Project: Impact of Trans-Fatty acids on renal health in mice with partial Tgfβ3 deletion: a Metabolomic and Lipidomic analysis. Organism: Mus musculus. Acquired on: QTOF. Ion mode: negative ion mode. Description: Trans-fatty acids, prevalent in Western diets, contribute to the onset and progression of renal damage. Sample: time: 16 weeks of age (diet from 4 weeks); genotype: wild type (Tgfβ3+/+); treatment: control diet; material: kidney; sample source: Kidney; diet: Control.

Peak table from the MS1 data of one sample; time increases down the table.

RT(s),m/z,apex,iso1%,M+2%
1993,674.778,1.2e3,-,-
1993,626.760,1.0e3,-,-
1993,809.698,1.0e3,-,-
1994,337.864,2.7e3,-,-
1994,138.891,1.6e3,-,-
1994,742.954,1.5e3,-,-
1994,328.875,1.4e3,-,-
1994,390.873,1.3e3,-,-
1994,692.749,1.2e3,-,-
1994,475.837,1.1e3,-,-
1994,489.857,1.0e3,-,-
1995,86.952,3.1e3,-,-
1995,330.897,2.2e3,-,-
1995,257.919,1.6e3,-,-
1995,120.896,1.4e3,-,-
1995,473.837,1.3e3,-,-
1995,624.763,1.3e3,-,-
1995,760.735,1.1e3,-,-
1996,344.857,2.1e3,-,-
1996,410.841,1.1e3,-,-
1996,614.799,1.0e3,-,-
1997,600.969,2.1e3,-,-
1997,458.862,1.4e3,-,-
1998,139.892,3.1e3,-,-
1998,1023.976,2.1e3,-,-
1998,724.953,1.2e3,-,-
1998,141.937,1.0e3,-,-
1999,128.932,1.1e3,-,-
2000,692.956,2.0e3,-,-
2000,353.900,1.4e3,-,-
2001,217.952,3.1e3,-,-
2001,376.927,1.9e3,-,-
2001,485.856,1.3e3,-,-
2001,144.992,1.0e3,-,-
2002,170.911,2.9e3,-,-
2002,344.861,1.7e3,-,-
2002,850.952,1.4e3,-,-
2003,203.973,4.2e3,-,-
2004,141.890,1.8e3,-,-
2004,248.967,1.4e3,-,-
2004,1061.636,1.3e3,59,-
2004,395.901,1.1e3,-,-
2004,171.947,1.0e3,-,-
2004,525.917,1.0e3,-,-
2005,186.934,3.8e3,-,-
2005,163.978,2.9e3,-,-
2005,526.851,2.5e3,-,-
2005,96.939,2.1e3,-,-
2005,539.896,2.1e3,52,-
2005,172.909,2.0e3,-,-
2005,175.910,2.0e3,-,-
2005,404.845,1.9e3,-,-
2005,173.963,1.9e3,-,-
2005,222.950,1.8e3,-,-
2005,620.763,1.6e3,-,-
2005,1075.614,1.4e3,-,-
2005,658.803,1.3e3,-,-
2005,157.967,1.1e3,-,-
2005,113.942,1.1e3,-,-
2006,174.908,4.0e3,-,-
2006,349.904,3.8e3,30,-
2006,206.942,3.7e3,-,-
2006,187.942,3.4e3,-,-
2006,200.940,3.3e3,-,-
2006,173.909,2.9e3,-,-
2006,481.856,2.8e3,-,-
2006,380.922,2.5e3,-,-
2006,97.946,2.2e3,-,-
2006,178.911,2.0e3,-,-
2006,471.834,1.2e3,-,-
2006,686.744,1.2e3,-,-
2006,528.850,1.2e3,-,-
2006,754.732,1.1e3,-,-
2006,688.751,1.1e3,-,-
2007,148.901,3.7e3,-,-
2007,188.943,3.1e3,-,-
2007,483.856,2.5e3,-,-
2007,57.962,2.3e3,-,-
2007,512.872,2.3e3,-,-
2007,363.883,1.4e3,-,-
2007,514.876,1.3e3,-,-
2007,689.821,1.3e3,-,-
2007,479.860,1.3e3,-,-
2008,144.943,4.4e3,-,-
2008,231.931,4.1e3,-,-
2008,388.874,3.0e3,-,-
2008,129.937,2.5e3,-,-
2008,144.958,2.3e3,-,-
2008,303.913,2.2e3,-,-
2008,602.788,2.1e3,-,-
2008,56.944,2.0e3,-,-
2008,536.806,1.7e3,-,-
2008,454.841,1.7e3,-,-
2008,497.842,1.7e3,-,-
2008,157.931,1.7e3,-,-
2008,900.949,1.4e3,-,-
2008,486.791,1.3e3,-,-
2008,682.734,1.3e3,-,-
2008,831.950,1.2e3,-,-
2008,143.945,1.2e3,-,-
